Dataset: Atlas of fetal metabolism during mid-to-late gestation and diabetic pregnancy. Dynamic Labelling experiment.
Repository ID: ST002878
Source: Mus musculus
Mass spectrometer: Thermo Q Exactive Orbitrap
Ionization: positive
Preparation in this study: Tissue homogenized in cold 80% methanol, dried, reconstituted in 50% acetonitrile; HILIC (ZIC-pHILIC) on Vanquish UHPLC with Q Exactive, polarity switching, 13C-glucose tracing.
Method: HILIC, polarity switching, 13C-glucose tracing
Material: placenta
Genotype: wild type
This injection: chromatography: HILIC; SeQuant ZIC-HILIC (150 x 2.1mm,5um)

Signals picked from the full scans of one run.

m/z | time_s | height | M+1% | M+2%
261.048 | 498 | 2.1e4 | - | -
142.021 | 498 | 2.0e4 | - | -
639.122 | 498 | 1.9e4 | - | -
743.047 | 498 | 1.8e4 | - | -
268.102 | 498 | 1.8e4 | - | -
245.073 | 498 | 1.7e4 | - | -
732.209 | 498 | 1.7e4 | 119 | -
810.505 | 498 | 1.6e4 | - | -
799.319 | 498 | 1.5e4 | - | -
230.186 | 498 | 1.4e4 | - | -
732.054 | 498 | 1.3e4 | - | -
143.023 | 498 | 1.2e4 | - | -
290.145 | 498 | 1.1e4 | - | -
184.080 | 498 | 1.1e4 | - | -
613.018 | 498 | 1.1e4 | - | -
976.276 | 498 | 1.0e4 | - | -
110.097 | 498 | 6.7e3 | - | -
119.085 | 498 | 6.7e3 | - | -
191.053 | 498 | 5.5e3 | - | -
101.071 | 498 | 4.6e3 | - | -
335.073 | 501 | 7.3e4 | - | -
212.104 | 501 | 3.6e4 | - | -
422.223 | 501 | 2.5e4 | - | -
799.046 | 501 | 2.5e4 | - | -
275.170 | 501 | 2.2e4 | - | -
253.008 | 501 | 2.2e4 | - | -
810.686 | 501 | 2.2e4 | - | -
262.139 | 501 | 1.6e4 | - | -
304.160 | 501 | 1.6e4 | - | -
742.962 | 501 | 1.4e4 | - | -
472.000 | 501 | 1.3e4 | - | -
810.777 | 501 | 1.3e4 | - | -
976.167 | 501 | 1.3e4 | - | -
878.851 | 501 | 1.2e4 | - | -
878.648 | 501 | 1.1e4 | - | -
357.054 | 501 | 1.0e4 | - | -
743.130 | 501 | 9.7e3 | - | -
220.003 | 501 | 8.8e3 | - | -
303.177 | 501 | 7.6e3 | - | -
258.278 | 501 | 5.8e3 | - | -
732.122 | 501 | 5.4e3 | - | -
742.878 | 501 | 4.8e3 | 149 | -
175.082 | 505 | 5.4e4 | - | -
137.046 | 505 | 5.3e4 | - | -
349.053 | 505 | 2.6e4 | - | -
321.922 | 505 | 2.6e4 | - | -
124.937 | 505 | 2.4e4 | - | -
112.116 | 505 | 2.2e4 | - | -
810.595 | 505 | 1.9e4 | - | -
314.110 | 505 | 1.4e4 | - | -
878.948 | 505 | 1.0e4 | - | -
196.878 | 505 | 8.5e3 | - | -
359.117 | 505 | 7.5e3 | - | -
976.391 | 505 | 6.7e3 | - | -
370.232 | 505 | 4.3e3 | - | -
305.948 | 508 | 3.6e4 | - | -
147.113 | 508 | 2.7e4 | - | -
748.296 | 508 | 2.4e4 | - | -
283.966 | 508 | 2.2e4 | - | -
298.136 | 508 | 1.9e4 | - | -
234.144 | 508 | 1.5e4 | - | -
798.680 | 508 | 1.2e4 | - | -
810.868 | 508 | 1.2e4 | - | -
425.907 | 508 | 1.0e4 | - | -
403.925 | 508 | 9.6e3 | - | -
180.087 | 508 | 9.0e3 | - | -
372.189 | 508 | 8.5e3 | - | -
441.881 | 508 | 8.3e3 | - | -
213.048 | 508 | 6.0e3 | - | -
770.276 | 508 | 5.2e3 | - | -
338.075 | 511 | 6.8e4 | - | -
158.922 | 511 | 3.5e4 | - | -
152.070 | 511 | 3.1e4 | - | -
278.880 | 511 | 2.7e4 | - | -
110.060 | 511 | 2.0e4 | - | -
191.066 | 511 | 1.9e4 | - | -
398.838 | 511 | 1.6e4 | - | -
315.079 | 511 | 1.4e4 | - | -
240.925 | 511 | 1.2e4 | - | -
380.857 | 511 | 1.2e4 | - | -
482.196 | 511 | 1.2e4 | - | -
244.895 | 511 | 1.0e4 | - | -
176.961 | 511 | 9.6e3 | - | -
260.870 | 511 | 7.1e3 | - | -
174.896 | 511 | 6.7e3 | - | -
298.992 | 511 | 6.4e3 | - | -
183.974 | 511 | 5.8e3 | - | -
502.823 | 511 | 5.8e3 | - | -
518.797 | 511 | 5.6e3 | - | -
236.031 | 511 | 5.6e3 | - | -
523.883 | 511 | 5.6e3 | - | -
84.081 | 511 | 5.5e3 | - | -
186.106 | 511 | 4.7e3 | - | -
141.102 | 511 | 3.8e3 | - | -
262.906 | 514 | 5.9e4 | - | -
562.153 | 514 | 4.6e4 | 22 | -
382.865 | 514 | 2.5e4 | - | -
300.891 | 514 | 9.0e3 | - | -
584.134 | 514 | 8.4e3 | - | -
423.899 | 514 | 4.6e3 | - | -
346.040 | 518 | 3.9e4 | - | -
233.149 | 518 | 2.4e4 | - | -
247.139 | 518 | 1.5e4 | - | -
293.083 | 518 | 1.2e4 | - | -
559.156 | 518 | 1.2e4 | - | -
469.048 | 518 | 9.3e3 | - | -
300.862 | 518 | 5.8e3 | - | -
377.145 | 518 | 5.2e3 | - | -
207.005 | 518 | 5.1e3 | - | -
322.873 | 518 | 4.7e3 | - | -
109.029 | 521 | 4.2e4 | - | -
283.018 | 521 | 3.8e4 | - | -
178.992 | 521 | 2.9e4 | - | -
204.134 | 521 | 2.7e4 | - | -
112.116 | 521 | 1.8e4 | - | -
220.057 | 521 | 1.1e4 | - | -
83.086 | 521 | 9.7e3 | - | -
200.974 | 521 | 8.5e3 | - | -
198.076 | 521 | 8.2e3 | - | -
256.074 | 521 | 7.5e3 | - | -
187.107 | 521 | 5.4e3 | - | -
362.014 | 521 | 5.2e3 | - | -
394.933 | 521 | 4.6e3 | - | -
232.140 | 524 | 7.3e4 | - | -
144.982 | 524 | 4.3e4 | - | -
631.148 | 524 | 3.8e4 | 28 | -
180.904 | 524 | 3.2e4 | - | -
522.071 | 524 | 2.3e4 | - | -
290.145 | 524 | 2.1e4 | - | -
528.079 | 524 | 1.8e4 | - | -
653.129 | 524 | 1.2e4 | - | -
354.035 | 524 | 9.9e3 | - | -
669.097 | 524 | 6.4e3 | - | -
285.120 | 524 | 6.3e3 | - | -
231.011 | 524 | 5.9e3 | - | -
127.087 | 524 | 5.3e3 | - | -
158.165 | 524 | 4.8e3 | - | -
80.025 | 524 | 3.9e3 | - | -
124.076 | 524 | 3.8e3 | - | -
219.026 | 527 | 5.8e4 | - | -
383.115 | 527 | 3.5e4 | - | -
273.036 | 527 | 2.9e4 | - | -
313.029 | 527 | 2.8e4 | - | -
237.015 | 527 | 2.7e4 | - | -
261.120 | 527 | 2.4e4 | - | -
405.198 | 527 | 2.3e4 | 26 | -
144.993 | 527 | 1.9e4 | - | -
323.010 | 527 | 1.6e4 | - | -
647.115 | 527 | 1.4e4 | - | -
284.888 | 527 | 1.3e4 | - | -
216.066 | 527 | 1.3e4 | - | -
140.995 | 527 | 1.1e4 | - | -
550.061 | 527 | 1.0e4 | - | -
139.039 | 527 | 8.9e3 | - | -
335.010 | 527 | 8.4e3 | - | -
262.150 | 531 | 2.7e4 | - | -
265.008 | 531 | 2.6e4 | - | -
181.008 | 531 | 2.1e4 | - | -
252.992 | 531 | 1.7e4 | - | -
116.143 | 531 | 1.2e4 | - | -
708.253 | 531 | 9.7e3 | - | -
303.047 | 531 | 9.6e3 | - | -
290.948 | 531 | 6.1e3 | - | -
372.951 | 531 | 5.7e3 | - | -
746.207 | 531 | 4.9e3 | - | -
196.982 | 531 | 4.0e3 | - | -
487.164 | 534 | 3.6e4 | 23 | -
730.235 | 534 | 3.4e4 | 35 | -
145.049 | 534 | 2.9e4 | - | -
260.052 | 534 | 1.7e4 | - | -
85.029 | 534 | 1.6e4 | - | -
122.081 | 534 | 1.2e4 | - | -
146.165 | 534 | 1.2e4 | - | -
163.060 | 534 | 1.2e4 | - | -
329.004 | 534 | 8.0e3 | - | -
158.096 | 534 | 4.3e3 | - | -
97.029 | 538 | 4.9e4 | - | -
543.131 | 538 | 4.6e4 | - | -
738.244 | 538 | 2.7e4 | 34 | -
286.990 | 538 | 2.0e4 | - | -
505.175 | 538 | 1.2e4 | - | -
626.998 | 538 | 1.1e4 | - | -
112.076 | 538 | 7.2e3 | - | -
218.125 | 538 | 7.0e3 | - | -
302.963 | 538 | 5.8e3 | - | -
120.081 | 538 | 4.7e3 | - | -
422.035 | 541 | 7.8e4 | 11 | -
611.024 | 541 | 7.8e4 | 16 | -
205.118 | 541 | 6.4e4 | - | -
465.050 | 541 | 3.3e4 | - | -
298.052 | 541 | 2.8e4 | - | -
102.128 | 541 | 2.7e4 | - | -
567.060 | 541 | 2.7e4 | - | -
633.006 | 541 | 2.6e4 | - | -
199.032 | 541 | 2.4e4 | - | -
274.972 | 541 | 2.3e4 | - | -
988.111 | 541 | 1.6e4 | - | -
228.195 | 541 | 1.5e4 | - | -
292.981 | 541 | 1.4e4 | - | -
112.109 | 541 | 1.2e4 | - | -
